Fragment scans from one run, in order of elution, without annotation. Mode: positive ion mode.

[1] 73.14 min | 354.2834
103.045 (1.00)
175.040 (0.71)
336.392 (0.07)
337.234 (0.32)

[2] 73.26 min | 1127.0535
489.534 (0.07)
529.837 (0.06)
545.609 (0.06)
681.804 (0.07)
735.821 (0.06)
954.076 (0.07)
1069.302 (0.08)
1108.459 (0.15)
1109.261 (0.64)
1110.150 (1.00)

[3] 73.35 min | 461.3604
85.098 (0.27)
99.095 (0.32)
141.047 (0.66)
148.980 (0.11)
155.053 (0.49)
289.075 (1.00)
303.074 (0.82)
307.147 (0.41)
321.170 (0.33)
443.289 (0.19)

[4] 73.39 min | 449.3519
85.114 (0.23)
99.094 (0.21)
141.069 (0.73)
142.085 (0.53)
289.107 (0.31)
290.201 (0.89)
291.168 (1.00)
308.179 (0.27)
309.192 (0.35)
431.373 (0.72)

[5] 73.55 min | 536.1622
100.112 (0.10)
149.044 (0.58)
167.055 (0.15)
221.083 (0.11)
223.062 (0.10)
281.050 (0.72)
299.060 (1.00)
344.975 (0.27)
359.027 (0.16)
415.035 (0.37)

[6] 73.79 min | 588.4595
142.027 (0.35)
447.381 (0.10)
489.360 (0.11)
525.472 (0.13)
528.467 (0.15)
530.263 (0.19)
553.511 (0.11)
569.848 (0.10)
570.498 (1.00)
571.398 (0.35)

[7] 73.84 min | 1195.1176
355.420 (0.04)
395.403 (0.05)
545.614 (0.04)
619.703 (0.05)
749.794 (0.06)
823.895 (0.04)
1054.134 (0.05)
1176.263 (0.09)
1177.381 (0.14)
1178.172 (1.00)

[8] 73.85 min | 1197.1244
271.226 (0.05)
327.328 (0.05)
396.484 (0.05)
682.594 (0.05)
940.029 (0.08)
1098.259 (0.06)
1136.324 (0.05)
1178.198 (0.16)
1179.351 (0.76)
1180.194 (1.00)

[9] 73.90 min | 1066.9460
533.988 (0.07)
653.661 (0.09)
745.769 (0.19)
765.789 (0.10)
1007.041 (0.09)
1008.604 (0.06)
1032.244 (0.07)
1048.104 (0.12)
1049.089 (1.00)
1050.150 (0.61)

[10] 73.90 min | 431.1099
98.984 (1.00)
208.952 (0.41)
210.949 (0.20)
318.921 (0.04)
320.918 (0.08)
343.014 (0.05)
361.024 (0.08)

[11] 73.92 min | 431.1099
208.942 (0.12)
210.872 (0.09)
237.035 (0.94)
318.874 (0.58)
319.898 (0.06)
320.878 (1.00)
343.030 (0.24)
371.058 (0.09)
412.443 (0.08)
413.354 (0.26)

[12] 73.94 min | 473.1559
103.075 (0.03)
116.968 (0.20)
195.035 (1.00)
237.082 (0.36)
361.157 (0.03)
417.219 (0.06)

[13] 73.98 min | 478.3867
371.089 (0.04)
433.300 (1.00)
460.475 (0.28)
461.265 (0.14)

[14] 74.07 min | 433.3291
85.106 (0.34)
127.061 (0.59)
141.040 (0.71)
148.974 (0.22)
275.071 (1.00)
289.142 (0.92)
293.241 (0.29)
307.148 (0.27)
320.956 (0.34)
322.922 (0.29)

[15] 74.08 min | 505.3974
393.254 (0.06)
445.371 (0.16)
446.546 (0.05)
447.414 (0.07)
454.071 (0.06)
460.389 (0.11)
469.344 (0.13)
486.564 (0.06)
487.404 (1.00)
488.367 (0.24)

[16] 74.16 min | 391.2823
113.084 (0.37)
148.985 (0.94)
167.008 (0.22)
261.143 (0.22)
279.144 (1.00)
279.843 (0.06)
373.374 (0.11)

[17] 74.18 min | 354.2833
103.047 (1.00)
175.039 (0.71)
337.216 (0.31)

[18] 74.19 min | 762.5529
100.112 (1.00)
184.073 (0.85)
185.076 (0.03)
495.263 (0.07)
551.326 (0.13)
607.389 (0.11)

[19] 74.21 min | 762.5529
184.019 (0.16)
607.476 (0.10)
663.503 (1.00)
743.943 (0.05)
744.727 (0.10)
745.803 (0.06)

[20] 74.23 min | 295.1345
123.092 (0.12)
149.057 (0.08)
207.008 (0.34)
235.201 (0.12)
237.103 (0.39)
249.212 (0.10)
259.306 (0.15)
267.267 (0.07)
277.214 (1.00)
278.161 (0.09)

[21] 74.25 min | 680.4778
606.480 (0.04)
608.545 (0.03)
617.672 (0.06)
622.562 (0.04)
623.516 (0.05)
624.444 (0.28)
644.726 (0.05)
645.679 (0.05)
662.477 (1.00)
663.589 (0.23)

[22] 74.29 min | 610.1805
100.112 (0.07)
149.044 (0.19)
221.083 (0.31)
239.094 (0.16)
281.050 (0.18)
285.008 (0.40)
299.060 (0.23)
355.068 (1.00)
400.982 (0.13)
415.035 (0.09)

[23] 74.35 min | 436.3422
100.125 (0.44)
322.980 (0.03)
324.982 (0.03)
391.274 (1.00)
417.457 (0.06)
418.379 (0.21)
419.271 (0.06)

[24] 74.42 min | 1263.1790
407.275 (0.05)
416.462 (0.04)
491.104 (0.05)
646.699 (0.04)
682.701 (0.04)
1191.300 (0.05)
1245.640 (0.05)
1246.492 (0.06)
1247.279 (1.00)
1248.498 (0.07)

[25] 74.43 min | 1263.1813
341.291 (0.08)
409.504 (0.04)
665.647 (0.05)
681.722 (0.05)
755.868 (0.05)
953.940 (0.06)
1090.134 (0.05)
1203.501 (0.05)
1244.353 (0.04)
1246.172 (1.00)

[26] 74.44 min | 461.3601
85.098 (0.32)
99.137 (0.37)
141.093 (0.71)
148.989 (0.12)
155.108 (0.57)
289.136 (1.00)
303.136 (0.93)
307.194 (0.50)
321.185 (0.35)
443.340 (0.27)

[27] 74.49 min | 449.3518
99.129 (0.21)
141.077 (0.86)
142.106 (0.65)
143.178 (0.17)
289.199 (0.38)
290.177 (1.00)
291.154 (0.97)
308.202 (0.30)
309.277 (0.37)
431.419 (0.72)

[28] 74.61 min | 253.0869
100.112 (0.07)
108.926 (0.43)
116.968 (0.05)
126.937 (0.11)
132.962 (0.15)
150.973 (0.04)
168.983 (1.00)
195.035 (0.04)
211.030 (0.20)
235.167 (0.04)

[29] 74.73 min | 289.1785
106.119 (0.36)
227.149 (0.11)
228.197 (0.12)
229.075 (0.47)
230.041 (0.08)
233.286 (0.08)
247.216 (0.12)
253.309 (0.16)
271.219 (1.00)
272.201 (0.21)

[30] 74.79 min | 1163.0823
861.881 (1.00)
889.905 (0.79)
917.947 (0.03)
1145.265 (0.05)

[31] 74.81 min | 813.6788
184.002 (1.00)
627.685 (0.04)
628.569 (0.24)
753.759 (0.04)
754.682 (0.03)
755.662 (0.04)
794.874 (0.10)
795.773 (0.54)
796.695 (0.06)

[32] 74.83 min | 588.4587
142.039 (0.49)
453.367 (0.10)
489.358 (0.10)
514.289 (0.10)
525.186 (0.11)
528.379 (0.31)
553.607 (0.09)
569.765 (0.13)
570.473 (1.00)
571.464 (0.56)

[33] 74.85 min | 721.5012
184.065 (0.09)
661.490 (0.34)
662.709 (0.06)
665.586 (0.07)
675.829 (0.09)
685.767 (0.14)
686.862 (0.08)
702.857 (0.41)
703.730 (1.00)
704.653 (0.26)

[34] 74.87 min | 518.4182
389.392 (0.07)
445.254 (0.07)
459.451 (0.12)
461.464 (0.19)
474.327 (0.14)
483.558 (0.08)
500.680 (0.10)
501.465 (1.00)
502.380 (0.16)
503.119 (0.08)

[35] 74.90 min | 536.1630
100.112 (0.12)
149.044 (0.57)
167.055 (0.14)
221.083 (0.11)
281.050 (0.76)
299.060 (1.00)
341.016 (0.10)
344.975 (0.25)
359.027 (0.17)
415.035 (0.45)

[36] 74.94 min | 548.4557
306.238 (0.15)
418.223 (0.25)
448.351 (0.14)
449.430 (0.46)
488.462 (0.18)
493.353 (0.11)
512.426 (0.11)
529.748 (0.24)
530.555 (1.00)
531.506 (0.48)

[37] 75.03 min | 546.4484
447.329 (1.00)
483.371 (0.03)
486.402 (0.03)
488.406 (0.04)
528.435 (0.14)
529.343 (0.23)

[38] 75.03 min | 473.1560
103.075 (0.07)
116.968 (0.17)
134.978 (0.03)
195.035 (1.00)
237.082 (0.41)
361.156 (0.05)
417.218 (0.07)

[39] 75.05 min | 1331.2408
421.464 (0.07)
545.597 (0.09)
613.629 (0.09)
1090.094 (0.11)
1158.271 (0.16)
1190.168 (0.06)
1312.485 (0.15)
1313.740 (0.39)
1314.376 (1.00)
1315.187 (0.07)

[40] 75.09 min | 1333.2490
751.917 (0.04)
955.988 (0.04)
1030.290 (0.05)
1097.263 (0.05)
1160.278 (0.06)
1178.152 (0.05)
1273.537 (0.07)
1314.447 (0.14)
1315.631 (0.24)
1316.441 (1.00)

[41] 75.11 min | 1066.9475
537.559 (0.12)
603.661 (0.12)
793.793 (0.54)
925.885 (0.10)
1007.073 (0.14)
1023.348 (0.10)
1031.291 (0.11)
1048.313 (0.36)
1049.155 (0.98)
1049.976 (1.00)

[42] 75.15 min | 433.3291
127.103 (0.60)
141.109 (0.64)
149.031 (0.21)
275.124 (1.00)
289.134 (0.90)
293.173 (0.30)
307.233 (0.25)
320.976 (0.41)
322.965 (0.31)
415.394 (0.18)

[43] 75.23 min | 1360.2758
660.879 (0.14)
1149.865 (0.22)
1254.421 (0.14)
1290.763 (0.12)
1300.118 (0.19)
1302.674 (0.22)
1303.877 (0.15)
1335.611 (0.15)
1342.514 (1.00)
1343.393 (0.26)

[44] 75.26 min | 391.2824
113.080 (0.27)
148.947 (0.96)
166.921 (0.22)
261.060 (0.21)
279.101 (1.00)
373.374 (0.11)

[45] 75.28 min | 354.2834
103.053 (1.00)
175.033 (0.68)
336.396 (0.07)
337.213 (0.30)

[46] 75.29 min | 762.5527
100.112 (1.00)
184.072 (0.73)
495.263 (0.08)
551.326 (0.14)
607.388 (0.10)

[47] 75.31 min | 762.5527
184.026 (0.13)
607.465 (0.09)
663.463 (1.00)
743.914 (0.05)
744.761 (0.13)
745.875 (0.08)

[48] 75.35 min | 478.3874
371.192 (0.05)
418.435 (0.04)
432.532 (0.05)
433.358 (1.00)
443.468 (0.03)
459.775 (0.03)
460.549 (0.23)
461.338 (0.26)

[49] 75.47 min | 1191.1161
889.910 (1.00)
917.896 (0.33)
1173.391 (0.04)

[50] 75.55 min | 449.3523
85.114 (0.28)
141.063 (0.77)
142.082 (0.59)
143.079 (0.21)
289.155 (0.41)
290.158 (1.00)
291.104 (0.99)
308.159 (0.30)
309.138 (0.38)
431.357 (0.82)

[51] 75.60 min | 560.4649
447.409 (0.09)
461.395 (0.99)
497.264 (0.14)
500.465 (0.22)
502.397 (0.15)
514.384 (0.09)
515.333 (0.12)
524.375 (0.12)
542.401 (1.00)
543.346 (0.77)

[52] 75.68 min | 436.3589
100.095 (0.61)
325.012 (0.04)
337.197 (0.04)
376.358 (0.04)
391.277 (1.00)
417.339 (0.04)
418.373 (0.22)
419.282 (0.06)

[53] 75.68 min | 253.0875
100.112 (0.08)
108.926 (0.72)
109.101 (0.04)
116.968 (0.07)
126.937 (0.15)
132.962 (0.22)
150.973 (0.05)
168.983 (1.00)
195.035 (0.05)
211.030 (0.16)

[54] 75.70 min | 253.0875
123.120 (0.04)
151.114 (0.03)
168.935 (0.07)
192.976 (0.20)
194.989 (0.21)
207.215 (0.08)
211.009 (1.00)
217.169 (0.11)
225.206 (0.03)
235.159 (0.50)

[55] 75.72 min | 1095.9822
657.704 (0.06)
794.880 (0.13)
821.988 (0.08)
822.824 (0.12)
928.894 (0.10)
1053.267 (0.07)
1077.284 (0.17)
1078.203 (0.68)
1079.135 (1.00)
1079.916 (0.07)

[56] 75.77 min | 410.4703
123.088 (0.07)
216.950 (0.26)
350.296 (0.15)
351.408 (0.07)
352.197 (0.09)
365.334 (0.09)
369.170 (0.08)
374.330 (0.11)
392.310 (1.00)
393.313 (0.50)

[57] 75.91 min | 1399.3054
529.476 (0.20)
817.953 (0.22)
1043.900 (0.14)
1049.460 (0.15)
1146.932 (0.73)
1344.656 (0.17)
1355.239 (0.33)
1356.073 (0.20)
1381.369 (0.21)
1382.430 (1.00)

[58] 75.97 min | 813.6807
184.008 (1.00)
628.581 (0.18)
753.770 (0.05)
755.724 (0.04)
794.796 (0.05)
795.784 (0.42)
796.735 (0.06)

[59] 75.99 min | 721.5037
184.071 (0.17)
633.594 (0.13)
647.585 (0.10)
661.547 (0.58)
663.403 (0.28)
664.779 (0.12)
665.629 (0.12)
702.945 (0.25)
703.704 (1.00)
704.616 (0.13)

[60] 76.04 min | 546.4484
447.388 (1.00)
528.505 (0.10)
529.386 (0.22)

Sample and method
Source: Mus musculus
Acquired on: LTQ Orbitrap Velos Pro
Method: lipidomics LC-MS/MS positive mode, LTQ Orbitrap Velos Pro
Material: lung
Time: 2 days
Data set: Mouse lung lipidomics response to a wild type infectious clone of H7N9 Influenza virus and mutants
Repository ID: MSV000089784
